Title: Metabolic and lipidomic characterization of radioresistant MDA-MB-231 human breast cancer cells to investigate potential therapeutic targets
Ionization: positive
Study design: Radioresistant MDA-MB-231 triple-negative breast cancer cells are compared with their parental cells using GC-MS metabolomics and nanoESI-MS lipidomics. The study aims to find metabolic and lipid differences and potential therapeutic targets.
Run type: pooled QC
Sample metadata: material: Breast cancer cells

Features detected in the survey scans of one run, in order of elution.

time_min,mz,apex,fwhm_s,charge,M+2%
0.43,625.0,2.1e4,3,-,-
0.43,896.3,2.0e4,3,-,-
0.43,625.0,1.9e4,9,-,-
0.43,734.6,2.9e4,6,-,-
0.43,704.5,2.3e4,4,1,-
0.43,825.5,2.0e4,6,-,-
0.43,824.7,1.8e4,2,-,-
0.43,578.5,3.0e4,6,-,-
0.43,576.0,2.5e4,11,-,-
0.43,823.0,2.3e4,10,-,-
0.43,812.6,1.9e4,4,-,-
0.43,958.1,1.8e4,1,-,-
0.44,609.4,3.0e4,14,-,-
0.44,601.1,1.8e4,2,-,-
0.44,564.1,2.0e4,3,-,-
0.44,960.0,2.0e4,3,-,-
0.44,565.0,1.8e4,5,-,-
0.44,703.5,2.4e4,3,-,-
0.44,748.4,1.9e4,6,-,-
0.44,758.9,3.5e4,2,-,-
0.44,782.6,2.7e4,6,-,-
0.44,791.2,2.3e4,7,-,-
0.44,532.2,3.2e4,5,1,-
0.44,720.1,2.9e4,1,-,-
0.44,746.8,1.9e4,2,-,-
0.45,1009.3,3.5e4,9,-,-
0.45,579.8,2.0e4,13,-,-
0.45,680.3,1.8e4,5,-,-
0.45,1037.9,1.7e4,5,-,-
0.45,816.9,3.1e4,10,-,-
0.45,687.5,2.3e4,4,-,-
0.45,747.0,1.7e4,2,-,-
0.45,805.5,2.5e4,3,-,-
0.45,683.9,2.2e4,6,-,-
0.45,783.6,1.9e4,4,-,-
0.45,706.6,2.2e4,6,-,-
0.45,826.5,2.0e4,3,1,-
0.45,796.4,2.3e4,7,-,-
0.45,614.3,1.8e4,3,-,-
0.45,707.5,1.7e4,10,-,-
0.46,985.4,2.5e4,10,-,-
0.46,703.4,2.5e4,3,1,-
0.46,627.1,2.2e4,8,-,-
0.46,799.3,2.2e4,9,-,-
0.46,824.5,1.9e4,13,-,-
0.46,592.9,3.0e4,1,-,-
0.46,811.5,1.9e4,7,-,-
0.46,780.4,1.8e4,13,-,-
0.46,564.6,1.7e4,3,-,-
0.46,758.5,3.3e4,1,-,-
0.46,734.5,2.4e4,3,1,-
0.46,814.3,2.2e4,4,-,-
0.46,792.3,1.9e4,11,-,-
0.46,772.7,1.9e4,2,-,-
0.46,811.0,1.8e4,5,-,-
0.46,774.6,2.4e4,10,-,-
0.46,797.0,2.0e4,4,-,-
0.46,1033.6,1.7e4,8,-,-
0.46,575.3,1.7e4,4,-,-
0.47,816.8,3.1e4,20,-,-
0.47,768.4,2.6e4,9,-,-
0.47,986.2,1.9e4,3,1,-
0.47,820.5,2.9e4,4,-,-
0.47,815.1,2.7e4,8,-,-
0.47,522.7,2.3e4,7,-,-
0.47,1008.8,2.3e4,4,-,-
0.47,733.3,2.3e4,4,-,-
0.47,612.2,2.0e4,3,-,-
0.47,537.1,1.9e4,9,-,-
0.47,670.6,1.7e4,4,-,-
0.47,1037.3,2.8e4,1,-,-
0.47,805.0,2.7e4,5,-,-
0.47,718.4,2.6e4,5,-,-
0.47,598.6,2.2e4,15,-,-
0.47,578.4,2.9e4,7,-,-
0.47,806.4,2.8e4,3,-,-
0.47,1035.4,2.2e4,9,-,-
0.47,1168.4,2.0e4,8,1,-
0.47,591.0,1.8e4,5,-,-
0.48,832.4,2.5e4,19,-,-
0.48,590.8,2.3e4,4,-,-
0.48,832.2,2.3e4,5,-,-
0.48,687.2,2.3e4,11,-,-
0.48,1035.0,2.0e4,4,-,-
0.48,812.5,1.8e4,8,-,-
0.48,766.4,1.7e4,5,-,-
0.48,809.5,2.5e4,2,1,-
0.48,804.7,3.6e4,5,1,-
0.48,895.3,2.7e4,6,-,-
0.48,704.5,2.1e4,5,-,-
0.48,626.1,2.1e4,3,-,-
0.48,784.1,1.8e4,1,-,-
0.48,610.2,3.3e4,7,-,-
0.48,610.4,3.1e4,20,-,-
0.48,784.5,3.1e4,3,-,-
0.48,759.2,2.6e4,7,-,-
0.48,593.3,2.3e4,2,-,-
0.48,1039.4,1.9e4,1,-,-
0.48,795.3,1.8e4,2,-,-
0.48,613.5,1.8e4,1,-,-
0.48,599.7,1.8e4,8,-,-
0.48,758.1,2.8e4,3,-,-
0.48,522.6,2.4e4,2,1,-
0.48,615.1,2.1e4,9,-,-
0.48,810.6,2.1e4,10,-,-
0.48,986.4,2.1e4,5,-,-
0.48,762.9,1.8e4,4,-,-
0.49,1036.6,2.5e4,4,-,-
0.49,733.8,2.5e4,2,-,-
0.49,834.8,2.0e4,4,-,-
0.49,608.6,2.8e4,8,-,-
0.49,1035.8,1.7e4,2,-,-
0.49,1044.0,1.7e4,1,-,-
0.49,631.0,1.7e4,3,-,-
0.49,593.0,2.9e4,4,-,-
0.49,895.7,2.9e4,8,-,-
0.49,614.8,2.7e4,4,-,-
0.49,592.3,2.2e4,8,-,-
0.49,608.1,2.2e4,10,-,-
0.49,562.9,3.0e4,2,-,-
0.49,578.1,2.8e4,5,-,-
0.49,824.5,1.7e4,1,-,-
0.50,563.3,3.5e4,3,-,-
0.50,579.1,2.7e4,6,1,-
0.50,612.0,2.3e4,4,-,-
0.50,790.4,1.9e4,1,-,-
0.50,1034.2,1.7e4,3,-,-
0.50,770.5,1.7e4,8,-,-
0.50,622.9,2.0e4,5,-,-
0.50,607.8,2.0e4,4,-,-
0.50,821.8,2.0e4,4,-,-
0.50,734.2,1.9e4,3,-,-
0.50,1169.3,1.8e4,2,-,-
0.50,577.3,1.7e4,4,-,-
0.50,822.8,2.6e4,14,-,-
0.50,607.3,1.9e4,5,-,-
0.51,774.8,2.9e4,12,-,-
0.51,815.4,2.4e4,3,-,-
0.51,1169.5,2.2e4,7,-,-
0.51,684.9,2.0e4,4,-,-
0.51,813.7,1.8e4,7,-,-
0.51,504.6,2.3e4,4,-,-
0.51,733.6,2.9e4,5,-,-
0.51,832.2,2.2e4,16,-,-
0.51,795.5,2.2e4,3,-,-
0.51,748.4,2.2e4,3,-,-
0.51,685.1,1.7e4,6,-,-
0.51,626.0,1.9e4,6,-,-
0.51,798.8,2.4e4,19,-,-
0.51,704.0,2.1e4,5,-,-
0.51,627.1,2.1e4,7,-,-
0.52,776.2,1.7e4,3,-,-
0.52,595.5,2.7e4,4,-,-
0.52,1036.1,2.2e4,11,-,-
0.52,719.6,2.1e4,15,-,-
0.52,1070.5,2.0e4,2,-,-
0.52,895.8,3.2e4,7,-,-
0.52,531.7,2.4e4,3,-,-
0.52,772.5,1.8e4,7,-,-
0.52,566.2,1.7e4,2,-,-
0.52,576.2,2.2e4,9,-,-
0.53,592.5,3.3e4,2,-,-
0.53,706.5,2.6e4,5,1,-
0.53,752.4,2.0e4,12,-,-
0.53,826.1,1.9e4,4,-,-
0.53,959.5,1.7e4,1,1,-
0.53,576.6,3.1e4,20,-,-
0.53,686.1,2.2e4,4,-,-
0.53,642.1,2.0e4,9,1,-
0.53,1127.5,1.7e4,1,-,-
0.53,734.6,3.3e4,6,-,-
0.53,721.3,2.1e4,5,1,-
0.53,1034.5,2.0e4,7,-,-
0.53,1057.8,1.9e4,1,-,-
0.53,769.5,1.8e4,4,-,-
0.53,791.6,1.8e4,1,-,-
0.53,1062.8,1.7e4,1,-,-
0.53,758.3,3.4e4,5,-,-
0.53,782.5,3.1e4,7,-,-
0.53,832.7,2.8e4,11,-,-
0.53,799.8,2.7e4,4,-,-
0.53,609.9,2.7e4,2,-,-
0.53,609.5,2.5e4,5,-,-
0.53,985.9,1.9e4,2,-,-
0.53,615.3,1.9e4,2,-,-
0.53,826.3,1.8e4,5,1,-
0.54,817.1,2.7e4,3,-,-
0.54,824.9,2.5e4,7,-,-
0.54,796.5,2.3e4,7,-,-
0.54,792.4,2.2e4,4,-,-
0.54,611.4,2.1e4,1,-,-
0.54,522.8,2.1e4,16,-,-
0.54,747.6,2.1e4,6,-,-
0.54,777.4,2.1e4,2,-,-
0.54,842.1,1.7e4,4,-,-
0.54,537.1,1.7e4,4,-,-
0.54,985.3,2.8e4,7,1,-
0.54,798.7,2.6e4,17,-,-
0.54,703.7,2.3e4,1,-,-
0.54,704.4,2.2e4,4,-,-
0.54,824.6,2.1e4,5,-,-
0.54,592.0,2.0e4,4,-,-
0.54,748.5,1.9e4,4,-,-
0.54,640.4,1.8e4,3,-,-
0.54,794.9,1.8e4,1,-,-
0.54,579.9,1.8e4,6,-,-
0.54,1045.4,1.7e4,4,-,-
0.54,608.3,2.8e4,2,-,-
0.54,640.8,2.2e4,3,1,-
0.54,614.7,2.1e4,2,-,-
0.54,606.9,1.9e4,5,-,-
0.54,776.6,1.9e4,4,-,-
0.54,565.0,1.9e4,13,-,-
0.54,778.3,1.9e4,5,-,-
0.54,627.5,1.8e4,3,-,-
0.54,1038.1,1.7e4,8,-,-
0.54,746.5,3.6e4,5,-,-
0.54,577.0,2.3e4,7,-,-
0.54,730.6,2.2e4,1,-,-
0.54,783.7,2.2e4,9,-,-
0.54,577.6,2.0e4,8,-,-
0.54,842.4,2.0e4,7,-,-
0.54,625.7,1.8e4,3,-,-
0.54,608.9,3.5e4,10,-,-
0.54,615.0,2.7e4,7,1,-
0.54,818.0,2.3e4,3,-,-
0.54,790.0,2.2e4,2,1,-
0.54,809.7,1.9e4,6,-,-
0.55,733.5,3.5e4,3,-,-
0.55,734.5,3.0e4,7,-,-
0.55,564.1,2.9e4,3,-,-
0.55,821.1,2.8e4,2,-,-
0.55,808.3,2.7e4,1,-,-
0.55,895.9,2.4e4,4,-,-
0.55,763.0,2.2e4,1,-,-
0.55,820.9,2.1e4,1,-,-
0.55,1040.3,1.9e4,4,-,-
0.55,836.6,1.8e4,1,-,-
0.55,593.4,2.2e4,2,-,-
0.55,531.9,2.1e4,1,-,-
0.55,774.2,2.0e4,2,-,-
0.55,772.6,1.8e4,6,-,-
0.55,1071.7,2.0e4,12,1,-
0.55,617.0,1.8e4,6,-,-
0.55,735.1,1.7e4,3,-,-
0.55,800.2,3.2e4,1,-,-
0.55,806.4,2.5e4,5,-,-
0.55,703.4,2.0e4,8,-,-
0.55,791.2,1.7e4,1,-,-
0.56,610.5,3.4e4,4,-,-
0.56,808.6,3.2e4,2,-,-
0.56,789.7,2.9e4,4,-,-
0.56,532.4,2.5e4,3,-,-
0.56,766.5,1.8e4,8,-,-
0.56,1033.3,1.7e4,4,-,-
0.56,532.1,3.2e4,12,-,-
0.56,563.5,2.9e4,1,-,-
0.56,797.1,1.9e4,1,-,-
0.56,730.4,1.9e4,4,-,-
0.56,591.3,1.9e4,7,-,-
0.56,627.9,1.9e4,4,-,-
0.56,759.1,3.1e4,1,-,-
0.56,508.6,3.0e4,3,-,-
0.56,612.3,2.3e4,1,-,-
0.56,1014.8,2.1e4,1,-,-
0.56,957.7,1.8e4,2,-,-
0.56,576.7,3.5e4,5,-,-
0.56,1170.3,3.1e4,1,-,-
0.56,721.4,3.1e4,6,-,-
0.56,685.2,2.8e4,6,1,-
0.56,564.3,2.7e4,8,-,-
0.56,585.1,1.9e4,3,-,-
0.56,1000.3,1.8e4,1,-,-
0.57,592.8,3.0e4,6,-,-
0.57,768.5,3.0e4,6,-,-
0.57,612.9,2.9e4,3,-,-
0.57,1168.3,2.8e4,3,-,-
0.57,896.3,2.6e4,9,-,-
0.57,943.8,2.4e4,5,1,-
0.57,577.3,2.4e4,1,-,-
0.57,834.4,2.1e4,8,-,-
0.57,763.5,1.9e4,6,-,-
0.57,639.9,1.8e4,1,-,-
0.57,764.3,1.7e4,4,-,-
0.57,831.8,2.3e4,5,-,-
0.57,625.4,2.0e4,7,-,-
0.57,687.6,2.0e4,5,-,-
0.57,814.7,2.9e4,11,-,-
0.57,607.5,2.7e4,3,-,-
0.57,1034.9,2.5e4,8,-,-
0.57,746.2,2.3e4,4,-,-
0.57,706.5,2.3e4,5,-,-
0.57,810.5,2.1e4,6,-,-
0.57,835.0,2.0e4,10,-,-
0.57,707.3,2.0e4,2,-,-
0.57,796.7,1.9e4,1,-,-
0.57,600.7,1.7e4,4,-,-
0.57,733.6,3.1e4,2,-,-
0.57,623.2,2.6e4,3,-,-
0.57,986.4,2.4e4,4,1,-
0.57,706.2,2.2e4,4,-,-
0.57,504.6,2.2e4,7,-,-
0.57,1034.6,1.9e4,3,-,-
0.57,1041.1,1.9e4,1,-,-
0.57,838.0,1.8e4,4,-,-
0.57,616.4,1.8e4,2,-,-
0.57,1038.1,1.8e4,7,-,-
0.57,734.0,1.8e4,1,-,-
0.57,759.5,2.7e4,0,-,-
0.57,718.5,2.7e4,6,-,-
0.57,894.9,2.6e4,3,-,-
0.57,577.6,2.5e4,12,-,-
0.57,790.2,2.4e4,1,-,-
0.57,776.1,2.2e4,10,-,-
0.57,823.6,1.9e4,5,-,-
0.57,748.2,1.9e4,2,-,-
0.57,480.6,1.8e4,3,-,-
0.57,826.0,1.8e4,3,-,-
0.58,895.7,3.4e4,4,-,-
0.58,821.0,3.1e4,6,-,-
0.58,703.5,3.0e4,6,-,-
0.58,1014.2,2.8e4,9,-,-
0.58,565.3,2.3e4,2,-,-
0.58,810.4,2.1e4,7,-,-
0.58,684.1,2.0e4,8,-,-
0.58,808.8,2.0e4,2,-,-
0.58,610.8,3.4e4,9,-,-
0.58,811.6,2.0e4,7,-,-
0.58,523.3,1.8e4,5,-,-
0.58,1038.9,1.8e4,5,-,-
0.58,688.1,2.6e4,4,1,-
0.58,1036.8,2.5e4,2,-,-
0.58,752.4,2.4e4,1,-,-
0.58,825.1,2.4e4,4,-,-
0.58,685.9,2.1e4,4,-,-
0.58,719.2,2.1e4,1,-,-
0.58,718.2,1.9e4,4,-,-
0.58,578.5,3.6e4,6,-,-
0.58,1038.7,3.4e4,1,-,-
0.58,895.4,3.1e4,4,-,-
0.58,814.5,2.3e4,4,-,-
0.58,809.4,2.0e4,7,-,-
0.58,580.0,2.0e4,2,-,-
0.58,590.7,2.0e4,7,-,-
0.58,1007.1,1.8e4,2,-,-
0.58,762.3,3.5e4,4,-,-
0.58,816.4,3.2e4,3,-,-
0.58,747.3,2.2e4,5,-,-
0.58,794.6,2.1e4,3,-,-
0.58,984.9,1.9e4,2,-,-
0.58,1033.0,1.9e4,4,-,-
0.58,750.2,1.8e4,2,-,-
0.58,1167.8,1.8e4,1,-,-
0.59,896.7,3.0e4,10,-,-
0.59,577.9,2.9e4,14,-,-
0.59,480.6,2.6e4,6,-,-
0.59,792.3,2.2e4,1,1,-
0.59,1033.8,2.1e4,9,-,-
0.59,791.0,2.0e4,12,-,-
0.59,985.5,2.9e4,3,-,-
0.59,748.3,2.2e4,12,-,-
0.59,1168.5,2.0e4,4,-,-
0.59,593.0,3.1e4,4,-,-
0.59,1036.5,2.7e4,7,1,-
0.59,833.4,2.3e4,12,-,-
0.59,671.0,1.7e4,2,-,-
0.59,785.1,3.6e4,2,-,-
0.59,790.7,2.6e4,4,-,-
0.59,792.6,1.9e4,2,-,-
0.59,668.1,1.8e4,5,-,-
0.59,1155.9,1.8e4,3,-,-
0.59,985.7,1.8e4,2,-,-
0.59,623.5,1.8e4,9,-,-
0.59,832.8,3.0e4,7,1,-
0.59,687.2,2.3e4,11,-,-
0.59,641.0,2.2e4,16,-,-
0.59,596.3,2.1e4,2,-,-
0.59,533.1,1.9e4,3,-,-
0.60,805.0,3.4e4,8,-,-
0.60,579.3,2.7e4,2,-,-
0.60,706.5,2.3e4,7,-,-
0.60,894.8,1.8e4,2,-,-
0.60,813.0,1.8e4,7,-,-
0.60,897.1,1.8e4,1,-,-
0.60,610.2,3.3e4,12,-,-
0.60,532.5,2.9e4,1,-,-
0.60,627.7,2.1e4,5,-,-
0.60,599.2,2.1e4,3,-,-
0.60,703.9,1.7e4,1,-,-
0.60,785.4,3.6e4,5,-,-
0.60,1055.9,3.2e4,1,1,-
0.60,791.3,2.1e4,1,-,-
0.61,1009.7,3.6e4,5,-,-
0.61,782.7,3.3e4,1,-,-
0.61,822.6,2.5e4,3,-,-
0.61,824.8,2.0e4,2,-,-
0.61,1071.6,1.9e4,2,-,-
0.61,986.1,1.9e4,4,1,-
0.61,1041.7,1.8e4,3,-,-
0.61,794.4,1.8e4,13,-,-
